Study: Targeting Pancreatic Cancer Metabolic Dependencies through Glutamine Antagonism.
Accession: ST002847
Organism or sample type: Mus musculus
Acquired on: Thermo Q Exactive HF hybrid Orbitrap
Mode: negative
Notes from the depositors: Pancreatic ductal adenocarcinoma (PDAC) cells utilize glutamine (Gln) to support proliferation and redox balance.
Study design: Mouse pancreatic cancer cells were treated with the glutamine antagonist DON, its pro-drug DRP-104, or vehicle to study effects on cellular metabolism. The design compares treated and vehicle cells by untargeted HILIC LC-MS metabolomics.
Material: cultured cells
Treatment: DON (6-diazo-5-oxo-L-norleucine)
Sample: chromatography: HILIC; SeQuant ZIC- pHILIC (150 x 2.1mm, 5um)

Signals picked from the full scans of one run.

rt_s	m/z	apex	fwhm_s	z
451	140.0704	1.0e5	20	-
451	89.0380	8.8e4	11	-
451	137.0736	7.6e4	14	-
451	78.0844	5.2e4	14	-
451	136.8614	3.2e4	8	-
453	128.0596	1.4e5	6	-
453	266.9926	1.3e5	8	-
454	127.8962	4.0e4	15	-
455	121.9874	6.1e4	5	-
455	301.9994	4.2e4	8	-
455	78.0831	4.0e4	5	-
455	93.0175	3.8e4	75	-
455	78.0723	3.4e4	11	-
455	487.9464	3.3e4	7	-
456	289.0545	1.7e5	24	1
456	143.1065	2.8e4	60	-
457	396.1145	1.4e5	18	-
457	478.1599	1.1e5	20	1
457	135.0579	1.0e5	16	-
457	418.0968	6.8e4	17	-
457	121.9654	5.4e4	7	-
457	111.0188	3.7e4	28	-
457	111.0076	3.1e4	9	-
459	535.1524	1.6e5	17	1
459	121.9883	9.2e4	9	-
459	78.0837	6.3e4	8	-
459	78.0728	6.2e4	10	-
459	557.1339	6.0e4	10	1
459	127.8963	3.5e4	9	-
459	102.0546	2.8e4	50	-
460	92.0240	1.2e5	18	-
460	78.0616	6.2e4	9	-
460	487.9553	5.0e4	16	-
460	78.0841	4.4e4	16	-
460	91.0052	4.3e4	31	-
460	834.6194	3.7e4	268	1
460	78.0950	2.8e4	8	-
462	121.9657	7.4e4	5	-
462	78.0615	6.6e4	17	-
462	122.0108	6.6e4	8	-
462	121.9890	6.5e4	12	-
462	150.0160	5.9e4	26	-
462	78.0732	4.9e4	7	-
462	129.0308	4.6e4	17	-
462	127.6921	3.0e4	20	-
462	128.3774	2.8e4	21	-
462	266.0439	2.8e4	16	-
463	352.0499	1.4e5	17	1
463	121.9665	6.2e4	11	-
463	91.0386	4.3e4	27	-
464	268.0701	1.6e5	20	-
464	122.0116	6.4e4	15	-
464	247.0926	3.9e4	16	-
464	78.0960	2.7e4	8	-
465	135.0589	9.6e4	15	-
465	121.9679	8.4e4	12	-
465	135.0022	8.1e4	5	-
465	78.0622	7.0e4	9	-
465	166.0925	6.9e4	11	-
465	78.0849	6.8e4	9	-
465	78.0736	5.7e4	10	-
465	136.0269	3.3e4	16	-
465	176.0555	3.1e4	22	-
465	106.0397	2.8e4	12	-
465	598.1478	2.8e4	10	-
467	150.9199	2.0e5	15	-
467	137.1328	8.6e4	11	-
467	137.0748	7.8e4	5	-
467	166.0153	6.7e4	5	-
467	152.9181	6.3e4	16	-
467	94.9629	6.0e4	5	-
467	122.0129	5.8e4	11	-
467	78.0630	5.7e4	11	-
467	129.0114	3.1e4	7	-
468	130.1133	2.1e5	11	-
468	266.9965	1.8e5	9	1
468	121.9901	8.5e4	9	-
468	306.0570	6.5e4	5	-
468	78.0745	6.1e4	7	-
468	89.0414	5.6e4	54	-
468	339.1219	4.9e4	25	-
468	78.0858	4.6e4	8	-
468	873.6665	3.8e4	210	-
468	129.0635	3.4e4	17	-
470	273.0753	1.7e5	16	-
470	121.9688	6.7e4	8	-
470	78.0627	4.9e4	8	-
470	487.9614	4.3e4	18	-
471	121.9908	9.7e4	12	-
471	122.0134	6.1e4	9	-
471	78.0863	5.0e4	15	-
471	121.9699	4.5e4	8	-
471	140.0707	4.1e4	16	-
471	709.6075	4.0e4	39	1
471	208.0275	2.8e4	17	-
471	78.0966	2.7e4	13	-
472	130.0589	2.1e5	9	1
472	78.0851	4.9e4	9	-
472	78.0745	4.6e4	5	-
472	157.1222	4.0e4	42	-
472	235.9525	3.3e4	24	-
474	121.9926	4.2e4	8	-
474	121.9704	3.6e4	9	-
475	130.1125	1.7e5	9	-
475	78.0630	4.1e4	11	-
476	213.0120	1.3e5	19	-
476	166.0914	7.0e4	14	-
476	165.9784	5.7e4	22	-
476	127.8962	3.7e4	45	-
477	121.9916	4.2e4	8	-
479	159.8858	3.3e4	10	-
480	130.0596	1.1e5	11	-
485	229.0068	3.3e4	12	-
486	154.0226	3.3e4	14	-
487	94.9629	8.1e4	19	-
487	166.0152	7.8e4	19	-
487	156.0521	3.5e4	9	-
489	82.0286	1.7e5	16	-
489	167.0567	1.2e5	141	-
489	121.9911	4.1e4	15	-
489	156.0526	3.3e4	14	-
489	322.0078	3.0e4	17	-
490	134.8641	1.1e5	91	-
490	192.0327	6.6e4	17	-
490	328.0216	4.7e4	14	-
490	153.0527	3.1e4	16	-
490	157.0494	2.9e4	17	-
492	146.0123	8.0e4	10	-
492	154.0216	4.5e4	14	-
492	148.0097	3.2e4	15	-
492	225.0636	3.2e4	17	-
494	104.0340	3.9e4	12	-
494	89.0386	2.7e4	27	-
495	98.0234	1.3e5	17	-
495	209.0227	4.2e4	16	-
495	293.1135	4.2e4	38	-
495	78.0632	2.8e4	9	-
497	74.0236	2.1e5	18	-
497	166.0925	8.1e4	26	-
497	157.1227	3.0e4	27	-
498	241.1073	5.1e4	22	-
498	164.0708	4.6e4	19	-
498	165.9782	4.5e4	9	-
498	174.0980	2.8e4	28	-
498	121.9707	2.7e4	17	-
498	78.0870	2.7e4	11	-
499	127.9833	6.6e4	9	-
499	121.9925	3.8e4	22	-
502	215.8367	1.1e5	18	-
502	146.0759	4.7e4	17	-
502	217.8350	4.1e4	22	-
502	102.0182	3.9e4	22	-
502	122.0150	2.8e4	14	-
503	166.0142	7.6e4	17	-
503	94.9957	6.1e4	10	-
503	185.0214	5.7e4	16	-
503	173.9563	3.0e4	11	1
504	127.9825	9.4e4	13	-
504	94.9625	9.1e4	16	-
504	91.0053	3.7e4	26	-
506	185.0209	4.8e4	18	-
506	165.9782	4.3e4	50	-
507	140.0705	1.3e5	116	1
508	242.0774	1.1e5	15	1
508	168.0492	8.4e4	43	-
508	124.9902	3.5e4	13	-
511	222.0974	3.6e4	13	-
512	199.0369	1.1e5	17	-
512	94.9963	9.8e4	12	-
512	166.0917	7.8e4	10	-
512	151.0585	7.5e4	6	-
512	150.9908	4.1e4	7	-
512	164.0707	3.3e4	21	-
513	89.0415	4.7e4	21	-
515	170.0563	7.0e4	13	-
515	121.9685	2.7e4	7	-
516	94.9965	8.8e4	7	-
516	166.0150	7.7e4	17	-
516	189.0871	5.0e4	16	-
516	154.0569	4.3e4	6	-
516	185.0921	3.4e4	21	-
516	91.0376	3.4e4	28	-
518	195.9994	4.0e4	21	-
518	248.9237	2.8e4	16	-
519	194.8678	1.2e5	199	-
519	173.9567	4.3e4	28	1
519	121.9927	3.6e4	13	-
519	108.0189	3.0e4	13	-
520	75.0076	4.5e4	26	-
521	150.9917	1.0e5	14	-
521	94.9628	9.9e4	16	-
521	89.0414	4.4e4	12	-
521	172.0235	3.0e4	17	-
521	78.0635	2.8e4	5	-
521	76.9566	2.7e4	41	-
523	166.0139	7.2e4	28	-
524	151.0580	7.8e4	13	-
525	94.9625	9.3e4	8	-
525	187.0966	3.8e4	30	-
527	310.0348	4.0e4	28	1
